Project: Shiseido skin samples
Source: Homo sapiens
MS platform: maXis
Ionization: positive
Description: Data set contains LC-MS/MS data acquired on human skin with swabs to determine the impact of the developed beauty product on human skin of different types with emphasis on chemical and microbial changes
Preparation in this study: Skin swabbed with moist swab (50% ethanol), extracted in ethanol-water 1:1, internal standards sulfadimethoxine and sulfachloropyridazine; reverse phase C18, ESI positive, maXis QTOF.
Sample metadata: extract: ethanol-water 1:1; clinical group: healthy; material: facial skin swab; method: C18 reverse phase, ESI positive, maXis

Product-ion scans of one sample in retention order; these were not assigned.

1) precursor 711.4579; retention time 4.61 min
m/z	rel_int
117.094	2
133.088	1
147.106	2
161.120	1
177.112	1
221.150	1
267.185	1
291.127	1
297.191	1
334.190	1
447.822	1
478.166	1
503.805	1
505.308	1
539.784	1
561.099	1
616.401	1
631.405	1
707.960	1
709.408	2
709.930	2
711.449	100

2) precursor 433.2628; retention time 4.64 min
m/z	rel_int
87.062	4
89.062	4
99.081	3
103.077	10
117.091	2
129.091	4
147.103	4
173.099	2
177.116	3
195.106	3
209.124	2
261.164	2
265.172	2
300.866	2
398.850	2
421.237	2
422.843	2
430.265	3
430.752	4
431.245	7
431.759	4
433.258	100

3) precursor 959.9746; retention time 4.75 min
m/z	rel_int
242.039	12
353.266	7
434.004	11
462.133	8
491.123	12
572.736	8
649.644	16
705.336	8
724.691	8
733.598	12
734.178	10
818.686	11
822.696	6
845.035	5
868.079	8
872.744	13
891.568	5
902.586	6
930.436	5
950.469	8
958.001	5
959.972	100

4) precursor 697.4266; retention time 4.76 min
m/z	rel_int
89.058	3
99.080	2
117.086	2
147.099	2
177.112	2
336.836	2
345.195	2
358.853	2
371.871	2
435.346	2
487.096	2
499.093	2
536.792	2
597.139	2
598.342	2
617.073	2
663.076	2
694.933	3
695.395	4
695.453	8
695.922	2
697.417	100

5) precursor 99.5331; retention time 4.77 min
m/z	rel_int
79.017	21
80.993	8
87.944	9
88.023	100
97.031	60

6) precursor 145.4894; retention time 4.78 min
m/z	rel_int
86.965	21
96.995	32
99.005	29
122.015	15
124.975	29
133.984	100
134.149	5
134.983	26
142.130	17
142.981	32

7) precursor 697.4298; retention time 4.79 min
m/z	rel_int
103.076	67
117.093	87
147.108	76
161.052	55
323.850	56
401.822	75
454.048	72
473.289	59
483.257	61
502.263	54
523.066	56
524.401	81
535.104	73
542.101	76
563.066	67
584.347	76
601.870	55
607.420	58
678.092	87
694.903	72
695.437	100
695.919	61

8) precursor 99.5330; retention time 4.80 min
m/z	rel_int
79.017	30
88.024	100
91.026	30
94.939	3
97.028	62

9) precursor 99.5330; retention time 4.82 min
m/z	rel_int
80.993	92
88.085	10
97.030	100

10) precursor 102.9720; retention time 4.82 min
m/z	rel_int
84.960	100
88.020	17
94.993	16
97.029	34
100.034	25
102.969	81

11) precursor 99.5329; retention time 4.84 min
m/z	rel_int
79.018	55
80.994	9
88.024	100
91.027	9
97.007	8
97.029	49

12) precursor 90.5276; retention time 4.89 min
m/z	rel_int
79.134	14
88.025	100
88.121	25
88.264	20

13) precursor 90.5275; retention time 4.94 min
m/z	rel_int
79.018	100
88.026	27
88.523	28
88.741	7
90.525	33

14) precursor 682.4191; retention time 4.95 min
m/z	rel_int
89.053	7
103.075	6
251.037	5
290.684	7
354.693	6
356.224	6
368.805	6
407.198	5
422.801	6
422.839	7
452.273	8
566.809	6
567.199	6
575.798	6
627.938	8
631.007	6
631.335	5
654.789	6
664.068	6
679.920	19
680.436	13
682.410	100

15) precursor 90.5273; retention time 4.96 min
m/z	rel_int
88.025	100
90.527	17

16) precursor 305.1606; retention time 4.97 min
m/z	rel_int
147.120	5
152.949	8
207.067	5
222.057	5
231.062	4
231.895	6
239.254	6
243.024	6
266.953	3
267.912	6
268.276	5
270.875	5
272.931	10
298.136	5
305.157	100

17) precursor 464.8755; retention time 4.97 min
m/z	rel_int
152.047	27
221.117	35
238.870	26
254.880	34
293.230	33
301.904	27
314.867	39
322.889	29
350.863	27
359.869	41
368.886	36
374.812	41
375.895	26
407.857	28
418.835	26
421.336	27
423.831	26
428.856	46
435.993	27
447.857	61
462.781	42
464.871	100

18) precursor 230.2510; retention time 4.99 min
m/z	rel_int
171.060	4
205.950	6
210.856	4
228.164	4
230.249	100

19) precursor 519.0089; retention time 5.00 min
m/z	rel_int
105.081	16
165.110	16
259.945	17
271.932	15
320.933	16
323.674	17
352.164	18
396.764	16
401.169	15
404.138	20
433.477	19
443.981	17
444.249	16
448.170	23
471.284	19
488.459	22
489.530	15
498.507	20
502.811	17
507.501	100
509.994	16
516.772	17

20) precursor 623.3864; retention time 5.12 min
m/z	rel_int
89.060	5
103.076	5
147.100	4
191.127	2
193.203	2
195.121	2
260.168	3
354.361	3
360.386	3
393.815	2
446.868	3
451.249	2
494.785	2
496.062	2
557.336	4
581.935	2
620.370	7
620.882	10
620.925	6
621.358	5
621.398	8
623.380	100

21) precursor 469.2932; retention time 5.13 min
m/z	rel_int
103.077	4
117.091	7
121.087	3
147.104	3
161.106	2
180.114	3
189.099	3
205.146	3
240.987	2
265.888	3
292.899	3
311.185	3
328.191	3
359.200	3
370.881	3
439.980	3
461.178	3
466.292	4
466.780	14
467.283	4
467.782	4
469.288	100

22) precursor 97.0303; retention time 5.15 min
m/z	rel_int
78.999	89
79.016	100
97.032	85

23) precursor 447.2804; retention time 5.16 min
m/z	rel_int
103.076	11
147.103	6
216.132	8
236.896	5
271.924	10
272.883	6
276.114	7
280.930	8
312.374	9
316.168	6
360.888	7
365.859	6
367.873	6
411.736	7
428.845	7
429.360	8
444.373	9
444.712	6
445.233	6
445.288	8
445.777	6
447.275	100

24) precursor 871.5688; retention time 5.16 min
m/z	rel_int
88.046	1
426.053	1
456.887	1
459.483	2
480.766	1
493.284	2
524.276	1
564.121	1
564.815	2
596.707	1
601.667	1
720.131	2
778.694	1
799.473	1
818.640	2
819.108	1
823.650	1
828.786	2
842.495	1
870.001	2
870.059	1
871.557	100

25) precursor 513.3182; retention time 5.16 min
m/z	rel_int
101.062	9
103.079	12
105.077	9
117.094	9
133.089	10
174.087	10
177.111	14
180.110	9
316.856	10
361.882	9
405.435	12
409.804	9
416.703	10
433.925	8
495.777	8
498.497	10
505.124	9
510.315	14
510.796	15
511.772	9
511.802	9
513.312	100

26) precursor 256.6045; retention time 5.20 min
m/z	rel_int
83.047	14
84.962	12
107.089	13
135.080	82
141.041	13
154.044	12
155.001	14
156.045	16
160.110	14
169.059	40
178.060	14
205.176	14
209.035	17
223.928	11
227.077	18
236.088	55
236.944	13
237.093	18
245.064	12
245.094	100
251.056	15
254.100	68

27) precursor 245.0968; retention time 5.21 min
m/z	rel_int
107.096	9
135.081	29
160.043	18
164.927	17
179.160	5
197.905	20
203.055	12
214.227	14
221.035	13
222.031	12
223.059	15
236.088	10
245.096	100

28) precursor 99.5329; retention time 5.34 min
m/z	rel_int
79.019	28
80.992	6
88.024	100
89.009	4
97.029	36
98.032	15

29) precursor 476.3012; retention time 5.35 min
m/z	rel_int
81.035	3
89.060	8
103.076	8
117.091	8
131.106	5
150.098	3
169.085	5
177.107	3
210.110	3
260.156	6
266.852	3
297.203	3
307.844	4
349.904	3
371.240	3
379.885	4
380.887	3
464.808	3
473.279	4
473.791	4
474.284	8
476.295	100

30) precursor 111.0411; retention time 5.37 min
m/z	rel_int
74.976	93
79.019	100
88.024	96
93.017	57
96.009	64
100.034	91

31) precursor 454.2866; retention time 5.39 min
m/z	rel_int
89.060	8
103.075	4
118.085	4
131.107	6
147.099	5
161.118	7
182.090	4
187.159	5
209.128	4
260.159	4
272.888	4
280.928	4
297.168	5
333.158	4
336.881	6
399.825	5
428.062	4
435.980	4
451.290	5
451.775	11
452.273	6
454.282	100

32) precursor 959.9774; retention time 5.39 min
m/z	rel_int
329.267	19
340.123	22
391.068	25
527.308	18
649.266	22
649.746	20
710.206	22
718.822	25
776.203	18
777.153	20
827.636	19
861.601	38
864.968	23
866.303	26
882.972	20
898.673	32
899.054	25
904.623	20
911.107	23
934.106	21
939.845	42
959.979	100

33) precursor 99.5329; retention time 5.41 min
m/z	rel_int
80.991	8
88.023	100
91.030	70

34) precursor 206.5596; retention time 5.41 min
m/z	rel_int
105.035	100
105.092	2
106.036	8
146.996	7
158.933	8
160.989	14
164.982	9
166.952	9
170.971	10
187.029	9
189.972	10
195.046	9
195.110	4
196.770	3
197.009	14

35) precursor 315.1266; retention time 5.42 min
m/z	rel_int
105.031	21
109.104	9
149.062	100
150.082	10
179.153	4
190.903	6
248.866	6
258.904	7
264.857	4
268.068	10
268.266	26
268.301	5
269.131	4
269.280	4
270.195	6
276.905	6
277.186	5
292.062	4
296.920	12
299.895	7
313.164	5
313.324	32

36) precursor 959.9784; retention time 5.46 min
m/z	rel_int
177.089	54
349.217	50
566.782	50
596.712	64
607.797	75
653.085	75
735.367	55
739.735	56
763.648	80
771.541	54
814.760	59
822.999	78
828.569	56
831.704	46
839.989	87
854.079	78
876.315	57
876.616	46
896.177	82
932.688	100
946.999	47
957.653	47

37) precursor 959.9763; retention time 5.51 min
m/z	rel_int
157.087	13
204.083	15
213.080	18
356.159	18
624.515	7
627.359	16
646.193	22
662.031	31
680.971	6
707.620	16
768.650	9
776.686	16
798.664	20
817.109	17
830.904	12
862.402	14
881.972	22
890.102	16
957.157	7
957.689	9
958.038	15
959.968	100

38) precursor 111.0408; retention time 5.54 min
m/z	rel_int
87.978	36
90.527	36
92.318	5
97.031	24
98.513	51
99.013	37
99.534	100
108.535	30

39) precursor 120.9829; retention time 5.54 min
m/z	rel_int
84.960	100
102.972	43
120.980	24

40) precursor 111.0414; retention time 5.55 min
m/z	rel_int
74.932	11
87.005	22
90.509	20
98.512	11
99.533	100
108.534	6
108.668	10

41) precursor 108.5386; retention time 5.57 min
m/z	rel_int
79.021	83
89.960	52
91.033	38
96.009	100
97.029	77

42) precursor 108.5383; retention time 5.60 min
m/z	rel_int
79.016	19
88.009	100
91.033	97
100.033	91

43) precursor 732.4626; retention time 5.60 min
m/z	rel_int
103.077	2
103.095	2
161.120	3
172.996	2
175.139	3
178.122	2
234.123	2
289.170	2
323.894	2
345.824	2
367.094	2
521.773	3
531.815	2
561.383	2
660.741	2
710.450	2
714.381	3
728.477	2
729.433	5
729.988	6
730.481	4
732.456	100

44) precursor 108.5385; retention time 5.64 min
m/z	rel_int
79.019	80
87.005	91
88.021	41
89.025	45
89.963	59
96.013	83
104.040	100

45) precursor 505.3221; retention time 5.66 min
m/z	rel_int
117.095	42
133.092	32
175.134	22
227.126	24
231.137	23
261.928	29
266.955	26
268.259	37
286.354	26
297.195	22
330.184	25
394.236	30
396.863	23
399.355	23
423.119	25
423.483	30
439.312	24
459.278	25
502.284	25
502.808	33
503.310	42
503.431	100

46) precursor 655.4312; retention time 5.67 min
m/z	rel_int
103.075	61
117.091	96
131.113	30
133.084	23
134.094	23
136.079	22
145.087	41
147.101	100
161.117	54
177.107	43
205.144	32
216.133	21
276.893	22
281.194	32
310.366	22
315.183	21
435.255	22
469.322	24
482.111	24
622.405	32
623.533	31
653.375	66

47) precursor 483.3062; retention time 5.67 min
m/z	rel_int
117.089	19
147.100	12
182.089	19
199.167	14
240.154	12
254.882	13
312.299	13
321.853	14
334.865	20
357.858	14
369.404	13
392.829	15
397.837	13
416.370	13
428.845	12
445.471	15
468.190	11
476.574	12
480.539	14
480.794	12
481.284	26
483.306	100

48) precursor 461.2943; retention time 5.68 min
m/z	rel_int
103.073	15
117.090	11
133.087	28
169.085	10
191.127	9
203.167	10
217.085	10
229.081	11
310.290	11
345.874	12
354.305	15
359.207	13
377.834	11
379.152	10
391.244	13
416.053	11
428.848	15
458.277	11
458.789	20
459.331	15
459.781	11
461.288	100

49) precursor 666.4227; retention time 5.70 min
m/z	rel_int
89.060	6
103.075	6
117.096	3
147.101	5
159.031	3
201.098	3
233.082	4
289.158	3
311.186	3
331.170	4
400.059	3
432.287	4
545.089	4
589.723	3
591.824	4
596.543	3
607.361	4
657.958	3
663.410	6
663.916	6
664.418	4
666.416	100

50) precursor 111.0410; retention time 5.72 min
m/z	rel_int
79.018	100
87.002	28
88.024	81
91.027	55
92.941	44
96.955	19
97.028	42
97.117	24
99.950	21
100.030	40
102.038	40
109.042	37

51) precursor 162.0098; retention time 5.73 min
m/z	rel_int
84.960	42
85.969	25
102.972	13
117.069	13
120.971	22
143.995	100
154.958	22

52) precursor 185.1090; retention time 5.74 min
m/z	rel_int
97.986	30
133.978	5
134.009	47
135.969	41
145.952	18
164.020	46
174.103	56
177.897	27
182.032	100
183.104	44
183.181	31
185.108	38

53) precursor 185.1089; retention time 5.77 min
m/z	rel_int
114.958	34
115.007	27
153.959	44
163.960	40
164.022	40
182.037	100
183.205	40
185.111	45

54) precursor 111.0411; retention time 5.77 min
m/z	rel_int
88.003	43
88.025	100
91.028	35
100.034	40
104.907	17

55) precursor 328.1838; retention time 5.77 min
m/z	rel_int
133.088	37
225.151	53
230.926	30
232.963	53
243.151	61
254.875	83
266.178	24
267.178	30
272.886	34
272.916	29
284.193	36
290.890	31
302.200	100
302.353	21
308.901	71
310.164	37
320.228	29
321.057	39
326.180	37
326.264	25
326.335	47
326.357	33

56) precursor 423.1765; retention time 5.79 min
m/z	rel_int
132.062	4
217.097	4
222.972	5
234.914	4
258.993	10
259.999	4
266.906	4
277.009	7
295.015	5
299.157	4
350.181	4
368.876	6
369.137	13
372.884	4
387.154	20
388.171	6
405.162	83
406.163	19
406.296	4
421.214	6
421.242	5
423.172	100

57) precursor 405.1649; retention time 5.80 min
m/z	rel_int
232.931	6
246.993	6
263.999	7
276.149	7
277.008	11
278.008	9
283.091	7
304.338	6
305.124	6
305.177	8
339.016	7
351.126	15
359.227	6
369.137	11
370.140	7
370.212	6
370.884	13
371.147	7
388.890	9
390.740	7
392.387	6
405.165	100

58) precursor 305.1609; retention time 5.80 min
m/z	rel_int
177.100	4
231.894	5
232.896	10
255.174	7
267.913	5
288.878	9
299.954	5
305.159	100

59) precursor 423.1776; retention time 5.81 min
m/z	rel_int
222.989	5
240.986	13
259.000	4
277.002	4
295.025	4
299.155	5
313.926	4
318.279	9
345.202	4
351.131	13
358.367	4
366.077	4
369.144	12
370.143	5
387.146	14
388.158	8
393.226	5
405.162	81
406.160	12
407.158	12
421.335	25
423.174	100

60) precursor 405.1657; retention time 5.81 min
m/z	rel_int
222.982	8
232.931	12
243.863	7
252.171	6
256.084	8
277.005	18
295.025	6
295.843	6
298.846	6
303.270	7
311.911	8
350.873	6
351.129	17
359.868	6
369.127	6
370.144	6
382.205	6
386.869	7
387.152	11
388.154	7
389.158	6
405.163	100
